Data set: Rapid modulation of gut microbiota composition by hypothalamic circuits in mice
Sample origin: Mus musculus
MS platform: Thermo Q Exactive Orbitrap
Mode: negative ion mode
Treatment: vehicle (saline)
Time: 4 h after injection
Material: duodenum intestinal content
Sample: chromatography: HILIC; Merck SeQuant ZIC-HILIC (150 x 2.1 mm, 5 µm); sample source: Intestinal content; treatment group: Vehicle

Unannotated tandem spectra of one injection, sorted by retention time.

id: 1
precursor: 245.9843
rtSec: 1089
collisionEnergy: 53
mzs: [61.988]
intensities: [1000]

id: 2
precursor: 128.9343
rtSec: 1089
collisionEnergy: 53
mzs: [52.542,56.204,61.181,84.944,99.918,117.701,117.836,121.377]
intensities: [110,100,97,1000,102,142,134,100]

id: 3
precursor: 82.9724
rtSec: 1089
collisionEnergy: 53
mzs: [52.233,75.720]
intensities: [772,1000]

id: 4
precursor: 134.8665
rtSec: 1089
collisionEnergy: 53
mzs: [64.914,65.015,66.010,89.025,92.026,134.867]
intensities: [78,300,164,379,1000,729]

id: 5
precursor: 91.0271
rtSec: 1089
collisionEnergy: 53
mzs: [57.139,60.449,60.801,86.730]
intensities: [759,866,771,1000]

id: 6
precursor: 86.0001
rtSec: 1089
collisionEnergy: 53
mzs: [64.244,74.815,86.000]
intensities: [306,362,1000]

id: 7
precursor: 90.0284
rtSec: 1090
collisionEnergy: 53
mzs: [50.943,52.948,53.074,59.991,62.945,64.953,67.952,73.978,76.090,82.944,85.030,87.863,90.029]
intensities: [371,295,284,262,301,295,307,355,339,333,302,408,1000]

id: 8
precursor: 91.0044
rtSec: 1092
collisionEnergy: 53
mzs: [51.361,51.383,52.529,54.460,62.172,67.614,71.015,73.876,78.537,80.985]
intensities: [685,787,904,797,812,938,771,1000,850,972]

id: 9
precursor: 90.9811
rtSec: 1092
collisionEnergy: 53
mzs: [52.551,70.624,84.005]
intensities: [877,1000,942]

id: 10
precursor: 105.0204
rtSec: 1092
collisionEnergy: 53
mzs: [59.014,63.384,69.647,71.492,73.275,73.532,91.993,105.020]
intensities: [1000,140,154,173,167,134,207,169]

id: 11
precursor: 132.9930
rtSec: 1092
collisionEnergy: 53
mzs: [68.996,71.014,78.090,91.991,115.005]
intensities: [673,784,127,234,1000]

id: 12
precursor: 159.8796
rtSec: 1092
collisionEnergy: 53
mzs: [61.988,70.023,91.990,103.057,141.869,159.880]
intensities: [1000,151,166,132,358,241]

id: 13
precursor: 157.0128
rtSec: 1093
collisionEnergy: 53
mzs: [65.983,83.005,84.954,89.026,154.945]
intensities: [317,297,299,1000,354]

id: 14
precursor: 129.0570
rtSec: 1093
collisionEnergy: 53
mzs: [67.063,82.906,84.944,85.030,91.992]
intensities: [115,156,1000,166,167]

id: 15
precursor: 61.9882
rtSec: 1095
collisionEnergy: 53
mzs: [61.988]
intensities: [1000]

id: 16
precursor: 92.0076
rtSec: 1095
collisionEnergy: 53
mzs: [55.313,60.790,64.665,65.325,67.310]
intensities: [900,804,922,1000,986]

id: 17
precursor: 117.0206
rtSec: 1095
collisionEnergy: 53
mzs: [73.030,91.989,99.010,117.021]
intensities: [1000,80,82,202]

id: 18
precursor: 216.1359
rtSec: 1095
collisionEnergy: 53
mzs: [61.988,91.989,154.043,172.147,216.137]
intensities: [774,681,656,681,1000]

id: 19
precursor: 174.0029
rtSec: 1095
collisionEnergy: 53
mzs: [60.051,61.988,62.890,91.989]
intensities: [55,1000,71,65]

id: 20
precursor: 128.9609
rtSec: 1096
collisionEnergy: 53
mzs: [54.324,57.264,58.860,63.853,81.428,84.944,97.878,105.766]
intensities: [88,82,84,99,118,1000,117,104]

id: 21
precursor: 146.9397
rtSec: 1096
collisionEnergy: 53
mzs: [61.988]
intensities: [1000]

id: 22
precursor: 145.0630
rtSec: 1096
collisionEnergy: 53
mzs: [52.113,54.987,60.151,75.866,86.304,91.020,107.557]
intensities: [749,815,736,774,912,813,1000]

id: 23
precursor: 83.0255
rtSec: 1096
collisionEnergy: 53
mzs: [54.062,55.850,74.996,83.026]
intensities: [186,155,164,1000]

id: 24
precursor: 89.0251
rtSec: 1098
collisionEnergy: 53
mzs: [54.921,71.014,81.020,85.013,87.010,89.025]
intensities: [11,30,12,13,21,1000]

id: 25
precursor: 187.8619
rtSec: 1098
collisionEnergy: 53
mzs: [61.988,141.869,159.880,187.862]
intensities: [1000,652,411,41]

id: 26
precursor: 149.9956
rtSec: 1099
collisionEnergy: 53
mzs: [65.210,67.586,76.240,91.988,91.993]
intensities: [800,933,878,1000,999]

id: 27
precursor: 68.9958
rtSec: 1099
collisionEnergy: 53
mzs: [56.823,56.863]
intensities: [1000,926]

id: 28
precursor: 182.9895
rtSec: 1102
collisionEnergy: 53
mzs: [68.996,112.987]
intensities: [1000,248]

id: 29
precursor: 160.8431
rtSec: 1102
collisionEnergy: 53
mzs: [53.077,59.109,61.508,145.460,160.844]
intensities: [38,42,45,55,1000]

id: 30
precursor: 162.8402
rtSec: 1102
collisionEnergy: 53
mzs: [61.988,63.100,63.773,86.723,162.840]
intensities: [220,39,46,65,1000]

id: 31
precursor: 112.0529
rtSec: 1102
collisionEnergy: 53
mzs: [54.319,81.309,90.146,91.716,91.990,100.003,103.334,105.808,112.053]
intensities: [20,24,24,23,34,29,24,31,1000]

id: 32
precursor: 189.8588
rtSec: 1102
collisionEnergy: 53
mzs: [61.988,143.866,161.877,189.859]
intensities: [1000,598,384,80]

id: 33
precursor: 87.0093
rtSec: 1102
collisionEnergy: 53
mzs: [50.455,50.582,60.506,84.136,87.010]
intensities: [744,582,608,667,1000]

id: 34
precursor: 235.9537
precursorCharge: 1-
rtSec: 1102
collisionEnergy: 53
mzs: [61.988,91.993,92.098,111.964]
intensities: [1000,52,36,37]

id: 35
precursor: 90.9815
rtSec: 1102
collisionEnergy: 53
mzs: [51.542,51.648,53.064,59.245,66.183,68.501]
intensities: [889,994,808,792,1000,809]

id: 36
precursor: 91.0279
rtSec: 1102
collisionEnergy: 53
mzs: [69.250,75.337,84.371]
intensities: [931,880,1000]

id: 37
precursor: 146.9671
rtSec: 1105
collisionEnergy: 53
mzs: [61.988]
intensities: [1000]

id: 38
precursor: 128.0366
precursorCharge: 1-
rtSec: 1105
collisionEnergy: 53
mzs: [59.761,80.175,91.991,107.562,128.037]
intensities: [94,88,122,112,1000]

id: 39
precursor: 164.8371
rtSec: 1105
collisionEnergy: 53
mzs: [62.026,78.960,87.110,91.084,91.992,96.961,96.970,101.113,102.963,149.105,164.837]
intensities: [199,439,166,208,354,209,187,175,180,181,1000]

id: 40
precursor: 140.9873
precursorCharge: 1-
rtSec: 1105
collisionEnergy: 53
mzs: [56.061,65.932,81.925,91.989]
intensities: [862,852,900,1000]

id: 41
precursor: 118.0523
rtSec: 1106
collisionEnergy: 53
mzs: [55.941,74.025,77.969,89.952,100.059]
intensities: [368,1000,372,438,376]

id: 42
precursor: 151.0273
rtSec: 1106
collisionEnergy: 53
mzs: [54.269,62.683,91.993,108.022,128.792,151.027]
intensities: [286,257,408,662,305,1000]

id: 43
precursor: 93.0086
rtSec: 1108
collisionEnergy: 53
mzs: [55.925,58.994,64.039,83.045,93.010]
intensities: [870,829,779,880,1000]

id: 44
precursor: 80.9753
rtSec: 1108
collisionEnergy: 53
mzs: [54.624,73.729]
intensities: [859,1000]

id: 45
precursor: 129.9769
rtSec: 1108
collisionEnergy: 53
mzs: [54.296,61.988,75.210]
intensities: [31,1000,33]

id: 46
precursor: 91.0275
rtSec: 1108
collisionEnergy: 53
mzs: [50.909,53.164,53.542,82.258]
intensities: [851,738,954,1000]

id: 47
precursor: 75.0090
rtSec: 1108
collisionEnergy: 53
mzs: [56.985,75.009]
intensities: [92,1000]

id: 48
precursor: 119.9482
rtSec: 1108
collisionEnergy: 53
mzs: [51.160,54.416,61.988,83.690]
intensities: [52,57,1000,61]

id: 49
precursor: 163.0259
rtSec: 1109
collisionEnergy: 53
mzs: [51.752,61.988,64.556,71.366,75.071,84.653,104.459,105.350]
intensities: [337,1000,302,295,292,267,284,374]

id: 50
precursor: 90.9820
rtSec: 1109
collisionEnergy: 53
mzs: [71.961]
intensities: [1000]

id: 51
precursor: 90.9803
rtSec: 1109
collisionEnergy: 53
mzs: [50.035,53.003,54.942,55.928,58.980,61.088,66.096,67.095,69.923,71.914,74.003,74.072,75.070,75.093,77.078,78.064,87.117]
intensities: [685,641,677,626,593,745,842,843,735,1000,811,709,740,738,692,834,828]

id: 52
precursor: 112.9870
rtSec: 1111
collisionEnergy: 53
mzs: [68.996,112.987]
intensities: [1000,30]

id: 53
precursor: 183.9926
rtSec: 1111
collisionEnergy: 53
mzs: [57.976,68.996,69.999,113.990]
intensities: [256,1000,597,194]

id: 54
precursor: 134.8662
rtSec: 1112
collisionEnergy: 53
mzs: [65.015,66.010,89.025,92.026,134.867]
intensities: [379,115,401,1000,966]

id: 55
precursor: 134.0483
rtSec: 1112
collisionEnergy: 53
mzs: [91.991,92.026,107.037,122.028,134.049]
intensities: [226,162,230,146,1000]

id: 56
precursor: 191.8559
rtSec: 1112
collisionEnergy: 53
mzs: [61.988,79.958,91.992,145.863,147.917]
intensities: [1000,162,272,598,122]

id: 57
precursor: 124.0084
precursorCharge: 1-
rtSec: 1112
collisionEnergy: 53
mzs: [51.001,55.890,79.958,91.989,97.126,124.009]
intensities: [57,54,1000,226,60,390]

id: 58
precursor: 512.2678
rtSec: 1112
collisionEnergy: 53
mzs: [53.074,79.958,79.967,91.990,190.778,238.247,269.945,477.058,512.268]
intensities: [235,594,226,1000,267,278,259,280,533]

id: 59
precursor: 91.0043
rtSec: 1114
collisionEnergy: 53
mzs: [68.480,68.916,77.283,84.668]
intensities: [1000,759,903,866]

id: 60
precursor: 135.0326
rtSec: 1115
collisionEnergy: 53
mzs: [65.015,66.010,89.025,92.026,135.033]
intensities: [454,221,468,1000,829]

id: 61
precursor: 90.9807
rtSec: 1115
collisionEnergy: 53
mzs: [60.733,61.786,74.796,80.169,88.533]
intensities: [946,1000,888,934,986]

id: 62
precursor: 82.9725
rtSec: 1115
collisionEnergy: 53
mzs: [55.124,59.270,60.163,66.819]
intensities: [1000,857,967,991]

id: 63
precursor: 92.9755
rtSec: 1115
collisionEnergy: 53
mzs: [51.624,53.207,70.258,71.367,76.866,77.973,85.484,87.310,88.195]
intensities: [776,741,894,781,937,909,831,1000,919]

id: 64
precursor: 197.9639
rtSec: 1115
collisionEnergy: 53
mzs: [55.076,61.988,68.996,103.978,170.165,195.111]
intensities: [87,1000,173,123,104,102]

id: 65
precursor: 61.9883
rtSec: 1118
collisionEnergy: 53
mzs: [61.988]
intensities: [1000]

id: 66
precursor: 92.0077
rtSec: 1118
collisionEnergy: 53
mzs: [67.477,67.634,82.692,85.076]
intensities: [942,889,843,1000]

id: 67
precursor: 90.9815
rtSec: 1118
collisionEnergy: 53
mzs: [51.350,56.445,58.996,86.707]
intensities: [650,704,584,1000]

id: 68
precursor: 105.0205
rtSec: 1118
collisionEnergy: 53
mzs: [52.024,57.216,59.014,82.069]
intensities: [112,149,1000,130]

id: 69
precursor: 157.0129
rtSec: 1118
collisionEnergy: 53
mzs: [50.899,81.918,89.025,91.991]
intensities: [241,263,1000,373]

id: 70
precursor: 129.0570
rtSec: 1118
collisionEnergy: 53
mzs: [50.437,57.403,58.923,61.725,66.750,84.944,91.992,104.515,112.528]
intensities: [100,126,111,133,122,1000,200,164,137]

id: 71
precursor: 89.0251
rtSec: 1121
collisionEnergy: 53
mzs: [57.963,61.011,62.048,71.014,87.009,89.025]
intensities: [12,14,13,23,21,1000]

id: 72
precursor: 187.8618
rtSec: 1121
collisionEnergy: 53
mzs: [61.988,141.869,159.880,187.862]
intensities: [1000,575,364,51]

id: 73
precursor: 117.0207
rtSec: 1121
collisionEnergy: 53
mzs: [60.013,73.030,95.091,99.927,117.021]
intensities: [66,1000,75,203,321]

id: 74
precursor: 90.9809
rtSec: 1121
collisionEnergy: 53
mzs: [50.345,51.711,51.814,61.348,69.338,71.078]
intensities: [751,661,678,1000,810,856]
